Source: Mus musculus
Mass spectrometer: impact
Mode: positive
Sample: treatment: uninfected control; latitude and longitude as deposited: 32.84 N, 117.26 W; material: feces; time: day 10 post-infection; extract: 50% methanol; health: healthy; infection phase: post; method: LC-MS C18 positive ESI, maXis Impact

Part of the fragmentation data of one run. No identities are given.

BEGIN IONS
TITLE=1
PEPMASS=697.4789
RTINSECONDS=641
697.479 100
679.464 7
651.432 6
621.422 6
593.389 4
563.379 5
511.340 5
505.337 6
482.318 6
477.306 5
467.312 5
453.297 8
447.296 8
438.292 6
424.275 6
419.265 6
409.271 5
395.255 5
389.254 7
380.250 5
175.138 4
117.096 7
END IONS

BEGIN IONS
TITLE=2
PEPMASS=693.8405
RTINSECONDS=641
679.462 91
651.432 64
621.421 79
593.388 63
563.379 84
535.349 51
511.337 58
505.338 84
482.317 76
477.306 66
467.313 54
453.296 71
447.296 100
438.291 66
424.276 73
419.265 63
409.272 70
395.255 58
389.255 77
380.249 47
175.137 73
117.097 94
END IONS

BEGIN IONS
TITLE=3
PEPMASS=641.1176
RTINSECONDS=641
622.424 20
621.422 68
563.378 65
525.352 20
505.338 93
496.332 31
467.313 45
448.298 23
447.295 100
438.796 25
438.293 46
409.271 40
389.255 64
380.251 32
371.246 21
331.213 24
313.203 26
233.180 27
175.138 40
157.128 24
117.096 60
115.081 20
END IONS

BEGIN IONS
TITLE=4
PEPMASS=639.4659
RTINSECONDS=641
621.422 46
563.380 48
525.357 24
506.341 23
505.336 75
496.333 36
467.316 36
447.297 100
438.291 63
409.271 57
389.255 85
380.248 47
371.245 23
351.227 24
331.215 30
313.201 28
233.178 45
186.129 26
175.138 50
157.128 29
117.097 70
115.080 22
END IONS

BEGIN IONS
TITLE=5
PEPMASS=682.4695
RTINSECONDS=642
682.469 100
679.461 7
665.449 5
663.120 4
662.789 5
621.422 6
607.408 5
563.379 5
505.339 6
491.321 5
489.323 5
467.313 5
460.305 6
447.296 7
438.293 5
433.281 5
431.285 7
409.271 5
389.255 6
375.238 5
175.139 4
117.096 7
END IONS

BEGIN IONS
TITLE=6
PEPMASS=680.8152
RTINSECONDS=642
678.952 46
678.701 67
678.457 74
678.132 45
677.959 59
677.797 76
677.711 62
677.461 100
665.444 62
621.419 58
607.404 47
563.379 47
505.336 82
491.321 45
489.325 42
460.304 53
447.295 76
433.279 64
431.283 43
389.254 65
175.137 59
117.096 83
END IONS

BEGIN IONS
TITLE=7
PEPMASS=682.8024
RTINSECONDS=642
682.802 100
679.462 10
665.447 8
621.421 9
563.377 6
518.347 6
505.336 7
496.334 6
491.322 6
489.322 6
467.313 6
460.303 7
447.295 10
438.290 7
433.279 8
431.281 8
409.269 7
402.263 7
389.253 7
375.238 6
373.240 6
117.096 9
END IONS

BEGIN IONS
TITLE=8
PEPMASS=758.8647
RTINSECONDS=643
756.174 30
755.842 78
755.509 66
755.174 41
737.501 39
679.465 33
621.419 38
563.376 33
519.338 32
505.336 36
490.316 39
461.296 38
447.294 40
438.292 32
389.253 32
233.180 46
175.138 67
157.127 54
133.091 34
117.096 100
115.080 30
99.086 37
END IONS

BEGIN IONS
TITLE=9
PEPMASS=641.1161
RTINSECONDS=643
621.418 74
563.378 76
525.350 23
506.339 28
505.336 82
496.332 41
467.311 48
447.296 100
438.291 51
409.269 51
389.253 78
380.248 32
371.244 23
331.212 30
313.200 27
233.179 32
186.128 23
175.137 52
157.126 23
117.096 65
115.081 29
99.086 25
END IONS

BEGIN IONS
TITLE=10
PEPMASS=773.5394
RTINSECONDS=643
770.515 49
770.182 44
769.852 38
769.498 37
737.503 58
711.451 38
679.464 50
621.416 53
563.378 41
512.328 41
505.338 60
483.307 52
467.313 38
447.296 65
425.266 47
396.246 37
233.179 44
175.138 80
157.126 53
117.096 100
115.080 45
99.086 40
END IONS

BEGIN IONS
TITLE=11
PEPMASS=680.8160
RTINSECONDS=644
677.710 55
677.460 64
665.447 78
621.422 73
607.406 66
563.378 66
549.363 62
505.335 79
491.321 66
489.325 65
467.312 51
460.303 54
447.296 100
438.290 52
433.280 80
431.284 65
409.271 55
402.262 52
389.254 68
375.236 51
175.137 64
117.097 98
END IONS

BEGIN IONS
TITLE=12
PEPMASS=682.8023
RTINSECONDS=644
682.803 100
679.461 8
665.447 7
621.421 7
607.405 5
563.378 6
549.362 5
505.338 7
491.321 5
489.324 7
467.313 7
460.305 7
447.295 9
438.291 7
433.281 7
431.283 8
409.269 7
402.263 7
389.254 7
380.249 5
375.239 5
117.096 7
END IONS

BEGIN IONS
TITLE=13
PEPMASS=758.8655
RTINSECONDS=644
755.843 48
755.508 56
755.167 39
737.505 36
679.461 44
621.421 46
563.379 50
548.358 39
519.335 35
505.337 55
490.316 45
461.295 39
447.295 46
432.273 43
409.271 35
389.253 41
233.180 44
175.138 71
157.127 48
133.090 41
117.096 100
99.086 46
END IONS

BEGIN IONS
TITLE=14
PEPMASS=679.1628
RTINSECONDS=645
677.457 72
665.447 74
621.420 80
607.405 74
563.379 82
549.364 55
505.336 80
496.333 61
491.320 67
489.324 74
467.312 72
460.304 70
447.294 100
438.291 62
433.279 86
431.282 85
409.270 68
402.262 60
389.254 75
375.238 66
175.138 68
117.096 99
END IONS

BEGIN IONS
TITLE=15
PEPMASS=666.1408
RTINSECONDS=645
663.791 29
663.454 61
663.122 100
662.786 64
648.445 16
648.112 19
621.420 31
563.379 30
525.356 15
505.337 32
496.333 19
467.813 14
467.312 21
447.294 40
438.793 14
438.291 24
409.269 21
389.253 28
380.251 17
175.137 19
117.096 24
115.080 13
END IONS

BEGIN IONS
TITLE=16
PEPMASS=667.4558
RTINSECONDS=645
667.456 100
648.780 4
648.445 6
648.108 6
622.420 4
621.418 10
563.377 10
525.353 6
505.336 10
496.332 6
467.814 4
467.312 8
447.295 12
438.791 4
438.290 9
409.269 9
389.253 10
380.248 6
313.201 4
175.137 5
117.096 7
115.080 4
END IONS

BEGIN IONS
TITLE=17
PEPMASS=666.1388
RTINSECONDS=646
663.788 29
663.450 62
663.119 100
662.785 61
621.418 61
563.377 55
525.352 26
505.336 62
496.332 44
467.312 42
448.298 22
447.294 72
438.790 21
438.290 49
409.269 39
389.252 54
380.248 35
371.244 22
186.128 22
175.137 38
157.126 24
117.096 43
END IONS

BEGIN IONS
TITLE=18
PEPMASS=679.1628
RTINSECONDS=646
677.456 49
665.447 79
621.419 85
607.403 58
563.378 74
549.362 58
505.336 83
491.320 62
489.321 62
467.311 65
460.303 71
447.294 100
438.290 65
433.278 69
431.282 77
409.269 67
402.261 55
389.253 70
380.248 51
375.237 52
175.137 52
117.096 75
END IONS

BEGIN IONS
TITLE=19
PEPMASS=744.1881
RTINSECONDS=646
741.502 35
741.165 47
740.834 55
740.493 45
739.483 45
737.502 46
681.443 37
679.460 53
621.420 48
563.378 43
505.335 52
468.300 45
447.294 60
439.282 43
438.289 39
410.261 37
233.179 46
175.136 82
157.126 56
117.096 100
115.080 38
99.086 43
END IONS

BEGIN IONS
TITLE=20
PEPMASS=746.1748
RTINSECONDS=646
746.175 100
739.481 4
737.501 6
679.461 5
621.417 5
563.373 4
555.364 5
526.341 5
497.322 6
496.329 4
468.301 6
467.312 4
449.275 4
447.293 5
446.287 4
439.281 5
438.290 5
410.259 4
409.271 5
389.254 5
175.137 5
117.096 6
END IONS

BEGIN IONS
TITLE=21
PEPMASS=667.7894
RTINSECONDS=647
667.789 100
622.420 4
621.418 9
563.376 9
525.351 5
505.335 10
496.330 6
467.812 4
467.309 8
448.296 3
447.293 12
438.791 4
438.289 8
409.770 4
409.268 8
389.252 8
380.248 6
351.225 4
313.200 4
186.128 4
175.136 4
117.096 6
END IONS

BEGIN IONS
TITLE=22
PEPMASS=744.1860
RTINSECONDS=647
741.164 43
740.488 48
739.483 49
737.500 64
679.458 61
621.419 53
563.371 46
526.341 49
505.334 59
497.322 52
468.301 50
447.292 66
439.282 42
438.289 41
409.268 41
389.252 41
233.176 47
175.136 90
157.126 61
117.095 100
115.080 42
99.086 47
END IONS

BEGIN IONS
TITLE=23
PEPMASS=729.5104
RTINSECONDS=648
726.827 56
726.490 100
726.157 66
695.453 34
682.466 35
679.461 49
637.414 38
621.417 41
563.376 38
505.332 50
504.326 37
467.308 31
447.293 46
446.285 35
438.289 36
389.254 35
233.178 42
175.136 54
157.126 37
117.096 66
115.080 42
99.086 31
END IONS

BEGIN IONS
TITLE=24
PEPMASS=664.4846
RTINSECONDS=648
662.785 36
621.417 75
563.376 76
525.353 40
505.335 75
496.831 32
496.331 54
467.811 33
467.310 69
447.293 100
438.791 34
438.289 83
409.771 29
409.268 66
389.251 72
380.247 44
371.242 28
313.200 29
233.178 30
175.137 40
157.126 27
117.095 53
END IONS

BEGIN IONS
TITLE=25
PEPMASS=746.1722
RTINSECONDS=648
746.173 100
739.483 4
737.501 5
679.458 5
621.418 5
584.381 4
563.376 4
555.359 5
526.341 6
505.334 6
497.319 6
468.301 8
467.308 4
447.293 6
439.280 7
438.288 5
410.259 5
409.267 5
389.252 4
381.239 5
175.137 4
117.096 7
END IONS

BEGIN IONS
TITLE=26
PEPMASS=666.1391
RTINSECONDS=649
622.422 37
621.419 92
564.381 28
563.377 86
525.352 40
505.335 89
496.834 30
496.332 57
467.814 35
467.311 65
448.297 28
447.294 100
438.792 32
438.290 69
409.771 29
409.270 65
389.253 83
380.249 48
331.212 29
313.202 31
175.137 44
117.096 64
END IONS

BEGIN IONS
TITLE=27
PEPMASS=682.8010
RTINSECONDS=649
682.801 100
679.461 7
665.444 6
621.418 6
607.405 5
563.377 6
549.362 4
518.345 4
505.335 6
491.320 5
489.324 7
467.310 5
460.302 7
447.294 8
438.290 7
433.279 6
431.281 7
409.269 6
402.262 6
389.252 6
375.237 5
117.096 5
END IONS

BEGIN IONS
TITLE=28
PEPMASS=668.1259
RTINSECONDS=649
668.125 100
622.422 5
621.420 12
563.377 10
525.353 7
505.336 12
496.833 4
496.331 9
467.813 5
467.311 11
447.294 14
438.793 5
438.290 11
409.771 5
409.270 9
389.252 10
380.248 9
371.243 4
313.202 5
186.128 5
175.137 5
117.096 7
END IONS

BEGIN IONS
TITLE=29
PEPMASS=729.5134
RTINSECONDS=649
726.491 48
726.158 36
695.455 47
679.463 56
621.418 57
579.373 38
563.376 47
505.336 65
504.328 47
475.310 54
467.312 44
463.290 36
447.293 61
446.286 52
438.292 40
417.267 38
405.247 38
389.251 47
233.178 41
175.137 64
157.127 55
117.096 100
END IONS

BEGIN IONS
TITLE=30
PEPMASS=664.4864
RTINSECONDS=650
622.423 31
621.419 82
563.377 74
554.372 26
525.353 42
505.335 82
496.833 24
496.332 55
467.812 29
467.311 63
447.295 100
438.791 31
438.290 65
409.270 64
389.254 76
380.248 50
371.244 27
351.228 28
331.212 24
313.201 28
175.137 41
117.096 50
END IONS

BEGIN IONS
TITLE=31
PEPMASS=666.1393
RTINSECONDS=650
622.422 32
621.419 92
563.378 76
525.354 37
505.336 94
496.833 26
496.332 50
467.813 29
467.311 60
448.297 26
447.294 100
438.792 31
438.291 66
409.773 26
409.269 59
389.253 73
380.249 43
371.243 26
233.178 27
186.128 26
175.137 40
117.096 52
END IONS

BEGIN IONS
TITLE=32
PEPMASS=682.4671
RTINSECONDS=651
682.467 100
679.460 5
665.446 5
621.418 4
607.405 4
563.378 4
549.362 3
505.334 4
491.319 3
489.323 4
467.312 3
460.304 4
447.295 6
438.290 4
433.279 4
431.281 4
409.269 3
402.261 4
389.253 5
375.238 4
175.137 3
117.096 3
END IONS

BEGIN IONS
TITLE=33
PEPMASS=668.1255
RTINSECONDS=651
668.126 100
622.424 4
621.419 10
563.377 10
525.353 6
505.336 10
496.834 5
496.332 8
467.813 5
467.311 9
447.295 14
438.792 5
438.290 11
409.772 5
409.270 10
389.253 11
380.249 8
371.243 4
351.228 4
313.201 4
175.137 5
117.096 6
END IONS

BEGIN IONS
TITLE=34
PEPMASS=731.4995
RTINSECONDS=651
731.501 100
695.455 5
679.460 6
621.418 6
563.378 5
533.350 5
505.336 6
504.330 6
496.332 4
475.309 6
467.312 5
447.293 7
446.288 6
438.290 6
417.266 5
409.270 6
405.248 5
389.253 6
388.246 4
175.137 5
157.126 4
117.096 6
END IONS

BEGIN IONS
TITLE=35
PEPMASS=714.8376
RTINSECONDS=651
712.153 75
711.817 91
711.481 70
709.475 66
679.463 69
667.794 75
621.421 55
593.388 60
563.377 62
505.336 64
482.318 53
477.304 58
453.295 57
447.296 75
438.290 54
424.273 55
419.262 51
409.270 57
389.252 64
175.137 74
157.127 54
117.096 100
END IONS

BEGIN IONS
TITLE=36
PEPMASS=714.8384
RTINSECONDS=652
711.818 64
711.485 69
709.471 73
679.462 89
667.789 63
667.458 64
651.429 75
621.419 71
593.386 63
563.376 76
511.338 62
505.336 79
482.316 75
477.306 70
453.295 68
447.295 100
438.290 66
424.274 70
419.263 79
409.271 67
175.138 86
117.096 96
END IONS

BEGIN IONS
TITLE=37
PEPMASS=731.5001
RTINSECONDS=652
731.500 100
695.456 5
679.462 5
621.418 6
563.376 6
562.373 4
533.350 5
505.335 6
504.329 6
475.307 7
467.312 5
463.290 4
447.293 6
446.287 7
438.290 5
417.267 6
409.269 5
405.248 4
389.254 5
388.247 4
175.137 5
117.096 7
END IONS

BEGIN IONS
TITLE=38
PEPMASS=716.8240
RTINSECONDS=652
716.825 100
709.470 6
679.461 6
651.429 5
621.419 6
563.380 6
511.338 6
505.335 6
496.332 5
482.318 7
477.306 5
467.314 5
453.296 7
447.295 7
438.291 6
424.274 6
419.264 6
409.269 6
395.254 6
389.254 6
175.137 6
117.096 7
END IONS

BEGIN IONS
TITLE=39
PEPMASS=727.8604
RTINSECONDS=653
725.823 52
725.489 65
695.455 66
679.461 85
621.418 71
563.377 78
533.350 69
505.337 83
504.329 75
496.332 52
475.308 70
467.311 68
447.295 100
446.289 80
438.289 66
417.266 73
409.268 65
405.249 57
389.255 70
388.246 57
175.137 72
117.096 98
END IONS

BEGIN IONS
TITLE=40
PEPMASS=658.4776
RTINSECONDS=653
656.197 31
655.947 51
655.695 77
655.447 49
621.419 55
563.375 65
525.354 32
505.337 84
496.332 54
467.814 31
467.313 64
447.294 100
438.795 30
438.290 68
409.269 75
389.253 79
380.248 52
233.178 31
186.129 31
175.137 63
157.126 29
117.096 77
END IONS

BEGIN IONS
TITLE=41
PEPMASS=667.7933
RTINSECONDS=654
667.794 100
622.425 3
621.421 7
563.380 6
525.354 3
505.337 7
496.835 3
496.334 5
467.814 3
467.313 6
447.296 8
438.794 3
438.291 7
409.773 3
409.271 6
389.255 7
380.250 5
371.245 2
351.229 2
313.202 3
175.138 3
117.096 4
END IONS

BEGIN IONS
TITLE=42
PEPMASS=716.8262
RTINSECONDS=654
716.827 100
709.473 5
679.464 6
651.431 5
621.421 5
563.380 5
540.360 5
511.340 6
505.336 6
496.334 5
482.318 7
467.312 7
453.298 7
447.296 7
438.292 7
424.275 7
419.265 6
409.272 6
395.254 5
389.254 5
175.137 5
117.097 6
END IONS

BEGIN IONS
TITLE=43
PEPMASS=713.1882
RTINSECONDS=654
709.473 86
679.465 75
651.432 71
621.420 82
593.390 53
563.380 76
540.361 53
511.340 69
505.337 74
482.317 81
477.307 58
467.314 79
453.297 77
447.296 100
438.291 77
424.277 67
419.265 69
409.272 75
395.255 58
389.256 72
175.138 68
117.097 93
END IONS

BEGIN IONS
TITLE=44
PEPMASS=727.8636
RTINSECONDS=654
725.823 68
725.487 53
695.456 64
679.462 75
637.418 49
621.420 76
563.382 63
533.350 50
505.338 76
504.331 64
475.311 73
467.314 59
447.296 100
446.289 72
438.292 70
417.266 55
409.271 69
405.250 55
389.255 72
388.249 52
175.137 74
117.096 91
END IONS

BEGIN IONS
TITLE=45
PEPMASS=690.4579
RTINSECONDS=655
688.141 4
687.807 12
687.477 26
687.142 35
686.809 21
671.455 7
669.131 4
668.795 14
668.463 36
668.129 67
667.794 100
667.459 90
117.096 4
END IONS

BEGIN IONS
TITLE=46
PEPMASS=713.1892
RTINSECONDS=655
709.476 88
679.465 87
651.433 74
621.424 81
593.392 62
563.380 72
535.347 57
511.339 80
505.338 91
482.320 100
477.309 61
467.313 71
453.299 95
447.297 95
438.293 72
424.276 92
419.264 75
409.272 72
395.255 71
389.256 73
175.138 67
117.096 90
END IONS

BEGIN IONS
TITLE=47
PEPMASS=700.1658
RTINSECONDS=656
697.814 37
697.484 97
697.146 100
696.811 67
682.468 40
682.138 49
679.463 48
665.449 43
621.421 48
607.406 38
563.377 37
505.338 41
491.322 43
460.305 40
447.296 59
438.292 35
433.280 47
431.283 44
409.270 45
389.255 38
175.139 53
117.097 74
END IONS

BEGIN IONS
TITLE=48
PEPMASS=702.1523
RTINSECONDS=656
702.152 100
682.804 6
682.469 9
682.132 8
679.464 8
621.424 8
518.348 6
496.333 6
489.327 7
467.313 7
460.305 7
447.296 9
438.294 8
433.281 7
431.284 9
409.273 8
402.262 7
389.256 6
380.252 6
373.241 6
175.138 7
117.097 10
END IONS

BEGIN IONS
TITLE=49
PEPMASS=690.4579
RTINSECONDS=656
688.145 13
687.812 27
687.475 62
687.142 79
686.807 44
671.457 5
671.200 4
668.797 13
668.463 38
668.128 70
667.794 100
667.460 89
175.136 5
117.097 6
END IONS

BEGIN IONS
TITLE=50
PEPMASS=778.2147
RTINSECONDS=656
775.527 51
775.195 69
774.864 90
774.526 52
737.503 36
730.829 32
665.448 31
621.422 47
563.381 44
511.342 32
505.336 32
490.316 34
461.295 37
447.296 46
439.283 31
438.291 38
233.178 42
177.117 34
175.138 76
157.128 47
117.097 100
99.087 68
END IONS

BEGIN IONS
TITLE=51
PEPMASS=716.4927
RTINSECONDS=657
716.493 100
709.473 4
679.463 4
651.432 3
621.422 4
563.378 3
540.360 3
511.339 3
505.339 4
496.333 3
482.319 4
477.306 3
467.312 3
453.297 4
447.296 4
438.291 4
424.276 4
419.264 3
409.270 4
395.255 3
389.255 4
117.097 4
END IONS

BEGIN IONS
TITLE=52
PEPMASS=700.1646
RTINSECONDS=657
697.479 60
697.147 72
679.464 85
665.449 76
621.422 81
607.405 63
563.378 75
549.364 54
505.336 79
491.323 62
489.326 69
467.312 60
460.305 72
447.295 100
438.294 63
433.281 80
431.284 81
409.271 67
402.264 63
389.256 72
175.138 79
117.096 95
END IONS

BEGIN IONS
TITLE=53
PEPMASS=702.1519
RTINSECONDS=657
702.151 100
679.461 8
665.447 7
621.422 6
518.348 5
505.338 7
496.334 5
491.324 6
489.326 6
467.313 6
460.304 8
447.295 8
438.292 8
433.280 7
431.283 8
409.271 7
402.263 6
389.256 6
380.251 5
373.241 5
175.138 5
117.096 8
END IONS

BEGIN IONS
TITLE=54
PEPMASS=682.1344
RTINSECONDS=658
682.136 100
680.467 8
679.463 19
621.422 19
563.380 15
554.376 8
525.353 8
505.339 19
496.334 15
467.815 7
467.314 14
447.296 23
438.293 17
409.771 7
409.270 17
389.255 17
380.250 8
233.180 8
175.138 9
157.127 7
157.109 7
117.097 16
END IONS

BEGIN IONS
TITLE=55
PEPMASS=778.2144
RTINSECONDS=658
775.192 48
774.858 69
737.510 46
679.460 58
667.427 42
621.425 45
563.378 51
548.360 46
519.335 44
505.335 49
490.319 49
467.312 47
461.295 46
438.290 48
432.276 57
389.254 43
233.179 53
175.138 78
157.128 71
133.092 43
117.096 100
99.086 58
END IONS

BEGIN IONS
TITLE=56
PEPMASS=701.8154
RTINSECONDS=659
701.815 100
679.461 5
665.447 4
621.419 4
607.404 4
563.377 4
549.362 3
518.346 4
505.336 5
496.333 4
489.324 5
467.312 4
460.304 6
447.296 6
438.290 5
433.280 4
431.283 5
409.270 4
402.261 4
389.253 4
175.137 4
117.096 5
END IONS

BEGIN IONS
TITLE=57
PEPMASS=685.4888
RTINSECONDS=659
683.134 29
682.803 56
682.466 100
682.202 12
682.133 54
679.462 24
668.128 12
667.791 23
667.460 21
621.421 22
563.378 21
525.354 11
505.337 23
496.333 15
467.311 16
447.294 28
438.290 16
409.270 19
389.254 19
380.249 14
175.137 15
117.095 17
END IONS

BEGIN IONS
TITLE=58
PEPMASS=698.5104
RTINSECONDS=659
679.461 95
665.447 80
621.419 83
607.405 66
563.377 82
549.363 58
518.346 61
505.337 79
496.333 73
491.321 71
489.322 90
467.312 90
460.304 90
447.295 100
438.291 89
433.279 91
431.282 84
409.270 81
402.263 63
389.253 83
175.137 65
117.096 95
END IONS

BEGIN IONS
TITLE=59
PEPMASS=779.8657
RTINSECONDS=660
779.864 100
737.505 4
679.461 4
621.420 3
563.378 4
548.359 4
519.339 4
505.339 3
496.331 3
490.315 4
461.296 5
447.294 3
438.288 4
432.276 3
409.271 3
403.253 3
389.255 3
233.177 3
175.138 4
157.127 4
117.096 5
99.086 4
END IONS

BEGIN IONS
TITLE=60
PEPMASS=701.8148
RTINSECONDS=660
701.816 100
679.462 4
665.447 4
621.420 4
607.404 4
563.379 4
549.362 3
505.337 4
496.331 4
491.321 3
489.324 5
467.312 4
460.304 5
447.296 6
438.291 4
433.281 5
431.283 5
409.270 4
402.262 4
389.253 4
380.249 3
117.096 4
END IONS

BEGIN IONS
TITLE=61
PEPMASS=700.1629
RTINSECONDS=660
679.461 90
665.446 81
621.419 83
607.405 76
563.378 71
549.364 66
505.338 91
491.321 69
489.326 73
467.313 62
460.304 71
447.296 86
438.291 69
433.280 86
431.282 64
409.269 61
402.262 62
389.253 82
380.249 52
375.237 55
175.138 62
117.096 100
END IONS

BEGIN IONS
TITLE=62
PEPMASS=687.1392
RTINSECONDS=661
687.139 100
680.465 4
679.461 10
667.792 5
667.457 5
621.420 7
563.378 7
525.855 4
525.354 5
505.336 8
496.332 6
467.813 4
467.313 8
447.295 10
438.794 4
438.290 10
409.772 4
409.271 9
389.254 8
380.248 6
175.138 4
117.096 5
END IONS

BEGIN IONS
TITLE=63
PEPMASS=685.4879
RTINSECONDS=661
682.804 45
682.465 99
682.132 48
680.466 31
679.462 78
667.794 26
622.423 29
621.420 75
563.378 73
525.352 35
505.337 82
496.333 47
467.312 60
447.295 100
438.794 35
438.291 58
409.271 57
389.252 63
380.248 40
313.204 27
175.138 44
117.096 54
END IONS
